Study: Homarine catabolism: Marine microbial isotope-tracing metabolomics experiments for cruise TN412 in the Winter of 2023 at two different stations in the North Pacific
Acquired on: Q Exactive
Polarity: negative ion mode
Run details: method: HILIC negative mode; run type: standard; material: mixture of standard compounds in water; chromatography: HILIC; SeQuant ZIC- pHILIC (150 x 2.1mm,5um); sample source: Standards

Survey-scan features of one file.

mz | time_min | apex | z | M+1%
61.017 | 9.03 | 2.6e5 | - | -
80.964 | 9.11 | 4.9e5 | - | -
61.987 | 9.23 | 2.0e6 | - | -
107.035 | 9.23 | 3.1e5 | - | -
83.024 | 9.23 | 3.1e5 | - | -
91.029 | 9.23 | 2.2e5 | - | -
132.056 | 9.23 | 2.2e5 | - | -
115.075 | 9.26 | 2.3e5 | - | -
138.022 | 9.40 | 4.6e6 | 1 | 3
359.113 | 9.40 | 1.8e5 | - | -
78.918 | 9.45 | 3.9e5 | - | -
302.007 | 9.45 | 2.1e5 | - | -
80.916 | 9.46 | 4.7e5 | - | -
300.009 | 9.46 | 2.1e5 | - | -
61.001 | 9.48 | 1.8e5 | - | -
83.024 | 9.51 | 5.2e5 | - | -
107.035 | 9.54 | 4.1e5 | - | -
132.056 | 9.54 | 2.9e5 | - | -
91.029 | 9.54 | 2.8e5 | - | -
74.993 | 9.55 | 1.0e6 | - | -
61.115 | 9.58 | 1.9e5 | - | -
83.024 | 9.62 | 2.8e5 | - | -
107.035 | 9.62 | 2.3e5 | - | -
61.001 | 9.63 | 3.9e5 | - | -
155.001 | 9.65 | 1.1e7 | 1 | 4
376.092 | 9.65 | 3.1e5 | 1 | 14
293.115 | 9.71 | 2.3e6 | - | -
214.080 | 9.74 | 1.8e5 | - | -
282.085 | 9.75 | 1.7e6 | 1 | 12
294.118 | 9.75 | 3.4e5 | - | -
182.012 | 9.89 | 4.5e5 | - | -
80.964 | 9.92 | 4.7e5 | - | -
61.987 | 9.94 | 1.7e6 | - | -
132.983 | 10.00 | 3.7e5 | - | -
76.969 | 10.03 | 3.5e5 | - | -
61.002 | 10.06 | 1.9e5 | - | -
141.066 | 10.09 | 2.4e6 | 1 | 8
181.046 | 10.09 | 1.8e5 | - | -
83.024 | 10.20 | 2.3e5 | - | -
256.059 | 10.21 | 2.9e5 | - | -
61.017 | 10.23 | 2.4e5 | - | -
262.093 | 10.27 | 3.1e5 | - | -
80.964 | 10.35 | 6.5e5 | - | -
83.024 | 10.39 | 2.4e5 | - | -
214.080 | 10.39 | 1.8e5 | - | -
107.035 | 10.42 | 2.7e5 | - | -
91.029 | 10.42 | 2.1e5 | - | -
132.056 | 10.42 | 1.8e5 | - | -
391.572 | 10.44 | 3.4e5 | 2 | 42
61.987 | 10.45 | 1.8e6 | - | -
80.964 | 10.45 | 6.5e5 | - | -
154.017 | 10.47 | 5.7e6 | 1 | 4
784.151 | 10.47 | 3.9e5 | - | -
316.089 | 10.47 | 1.7e5 | - | -
253.093 | 10.48 | 1.9e6 | 1 | 10
61.001 | 10.50 | 4.1e5 | - | -
455.098 | 10.53 | 6.6e5 | 1 | 19
214.081 | 10.53 | 1.7e5 | - | -
116.927 | 10.55 | 2.9e5 | - | -
227.045 | 10.56 | 1.9e5 | - | -
80.964 | 10.61 | 5.4e5 | - | -
132.983 | 10.64 | 5.1e5 | - | -
61.002 | 10.68 | 2.7e5 | - | -
149.027 | 10.74 | 2.6e5 | - | -
135.029 | 10.77 | 3.7e6 | 1 | 5
116.927 | 10.84 | 2.8e5 | - | -
221.051 | 10.85 | 2.0e5 | - | -
181.071 | 10.87 | 3.1e6 | 1 | 7
61.017 | 10.87 | 1.8e5 | - | -
142.050 | 10.94 | 4.3e5 | 1 | 8
160.061 | 10.96 | 1.8e6 | 1 | 7
239.115 | 10.97 | 1.1e6 | 1 | 11
83.024 | 11.04 | 4.4e5 | - | -
91.029 | 11.04 | 2.7e5 | - | -
145.051 | 11.19 | 1.8e5 | - | -
107.035 | 11.28 | 4.8e5 | - | -
83.024 | 11.28 | 4.7e5 | - | -
91.029 | 11.28 | 3.3e5 | - | -
132.056 | 11.28 | 3.3e5 | - | -
65.013 | 11.28 | 1.9e5 | - | -
105.045 | 11.28 | 1.9e5 | - | -
92.024 | 11.28 | 1.7e5 | - | -
116.927 | 11.52 | 3.3e5 | - | -
115.075 | 11.53 | 2.2e5 | - | -
124.006 | 11.56 | 7.3e6 | 1 | 2
125.017 | 11.62 | 4.5e5 | - | -
257.034 | 11.62 | 1.7e5 | - | -
98.006 | 11.64 | 2.2e5 | - | -
61.001 | 11.65 | 3.0e5 | - | -
61.017 | 11.67 | 2.0e5 | - | -
83.024 | 11.72 | 4.0e5 | - | -
65.013 | 11.72 | 2.1e5 | - | -
91.029 | 11.72 | 1.7e5 | - | -
79.956 | 11.73 | 2.7e5 | - | -
138.952 | 11.73 | 1.8e5 | - | -
139.960 | 11.76 | 8.0e5 | - | -
116.927 | 11.76 | 3.3e5 | - | -
280.929 | 11.76 | 2.4e5 | - | -
140.958 | 11.76 | 2.0e5 | - | -
171.932 | 11.76 | 1.9e5 | - | -
195.051 | 11.90 | 1.5e6 | 1 | 8
107.035 | 11.90 | 2.8e5 | - | -
132.056 | 11.90 | 2.0e5 | - | -
91.029 | 11.90 | 1.7e5 | - | -
107.035 | 11.99 | 3.3e5 | - | -
91.029 | 11.99 | 2.6e5 | - | -
90.970 | 12.01 | 4.0e5 | - | -
132.983 | 12.06 | 7.4e5 | - | -
83.024 | 12.06 | 2.2e5 | - | -
61.987 | 12.17 | 1.1e6 | - | -
61.001 | 12.23 | 3.0e5 | - | -
61.987 | 12.26 | 1.1e6 | - | -
662.103 | 12.26 | 7.8e5 | 1 | 26
540.054 | 12.26 | 2.0e5 | - | -
146.045 | 12.29 | 5.3e5 | - | -
346.056 | 12.34 | 6.5e5 | 1 | 12
154.017 | 12.37 | 3.6e6 | 1 | 4
225.099 | 12.40 | 1.1e6 | - | -
188.056 | 12.48 | 3.7e6 | 1 | 7
128.034 | 12.49 | 3.0e5 | - | -
144.066 | 12.49 | 1.8e5 | - | -
83.024 | 12.53 | 5.5e5 | - | -
107.035 | 12.53 | 3.9e5 | - | -
91.029 | 12.53 | 3.1e5 | - | -
65.013 | 12.53 | 2.2e5 | - | -
92.024 | 12.53 | 2.0e5 | - | -
152.001 | 12.59 | 4.9e5 | - | -
61.017 | 12.62 | 1.7e5 | - | -
138.022 | 12.63 | 2.7e6 | - | -
80.964 | 12.63 | 4.7e5 | - | -
61.987 | 12.65 | 1.1e6 | - | -
61.001 | 12.66 | 2.8e5 | - | -
132.983 | 12.74 | 7.6e5 | - | -
107.035 | 12.74 | 6.1e5 | - | -
132.056 | 12.74 | 4.4e5 | - | -
91.029 | 12.74 | 3.6e5 | - | -
120.056 | 12.74 | 2.5e5 | - | -
145.051 | 12.74 | 2.3e5 | - | -
105.045 | 12.74 | 2.2e5 | - | -
131.035 | 12.74 | 1.9e5 | - | -
121.051 | 12.74 | 1.9e5 | - | -
92.024 | 12.74 | 1.8e5 | - | -
76.990 | 12.76 | 4.0e5 | - | -
160.061 | 12.84 | 8.6e5 | 1 | 7
107.035 | 12.88 | 4.8e5 | - | -
105.045 | 12.88 | 2.0e5 | - | -
68.013 | 12.88 | 1.8e5 | - | -
92.024 | 12.88 | 1.7e5 | - | -
90.970 | 12.93 | 4.8e5 | - | -
122.024 | 12.93 | 2.9e5 | - | -
83.024 | 12.97 | 6.7e5 | - | -
107.035 | 12.97 | 4.0e5 | - | -
91.029 | 12.97 | 3.9e5 | - | -
65.013 | 12.97 | 3.2e5 | - | -
132.056 | 12.97 | 3.0e5 | - | -
68.013 | 12.97 | 2.4e5 | - | -
92.024 | 12.97 | 2.3e5 | - | -
145.051 | 12.97 | 2.0e5 | - | -
136.051 | 12.97 | 1.7e5 | - | -
116.927 | 13.00 | 4.1e5 | - | -
156.029 | 13.02 | 1.1e6 | 1 | 7
61.987 | 13.02 | 1.1e6 | - | -
80.964 | 13.04 | 4.7e5 | - | -
87.044 | 13.04 | 3.9e5 | - | -
61.017 | 13.04 | 2.0e5 | - | -
341.109 | 13.05 | 1.1e6 | 1 | 14
129.018 | 13.05 | 4.3e5 | - | -
129.018 | 13.16 | 2.1e6 | 1 | 6
85.028 | 13.17 | 1.0e6 | 1 | 6
116.927 | 13.17 | 4.0e5 | - | -
61.017 | 13.17 | 2.5e5 | - | -
171.006 | 13.21 | 5.6e5 | - | -
61.987 | 13.22 | 9.7e5 | - | -
191.975 | 13.27 | 1.7e5 | - | -
83.024 | 13.28 | 4.1e5 | - | -
606.075 | 13.33 | 7.9e5 | 1 | 20
302.534 | 13.33 | 2.5e5 | 2 | 29
116.927 | 13.41 | 4.0e5 | - | -
107.035 | 13.42 | 2.4e5 | - | -
167.996 | 13.45 | 1.7e6 | 1 | 3
83.024 | 13.45 | 2.5e5 | - | -
207.977 | 13.45 | 1.9e5 | - | -
61.987 | 13.47 | 9.0e5 | - | -
96.969 | 13.47 | 2.1e5 | - | -
116.927 | 13.55 | 3.9e5 | - | -
135.944 | 13.65 | 1.7e5 | - | -
61.987 | 13.71 | 9.8e5 | - | -
221.060 | 13.73 | 3.0e5 | - | -
83.024 | 13.79 | 2.0e5 | - | -
229.012 | 13.87 | 3.2e5 | - | -
243.018 | 13.92 | 1.7e6 | 1 | 7
259.023 | 13.92 | 6.0e5 | 1 | 6
61.987 | 13.95 | 9.0e5 | - | -
61.001 | 13.96 | 1.8e5 | - | -
61.017 | 14.04 | 2.0e5 | - | -
213.074 | 14.07 | 1.9e5 | - | -
116.927 | 14.08 | 4.2e5 | - | -
107.035 | 14.15 | 4.7e5 | - | -
91.029 | 14.15 | 3.5e5 | - | -
83.024 | 14.15 | 3.4e5 | - | -
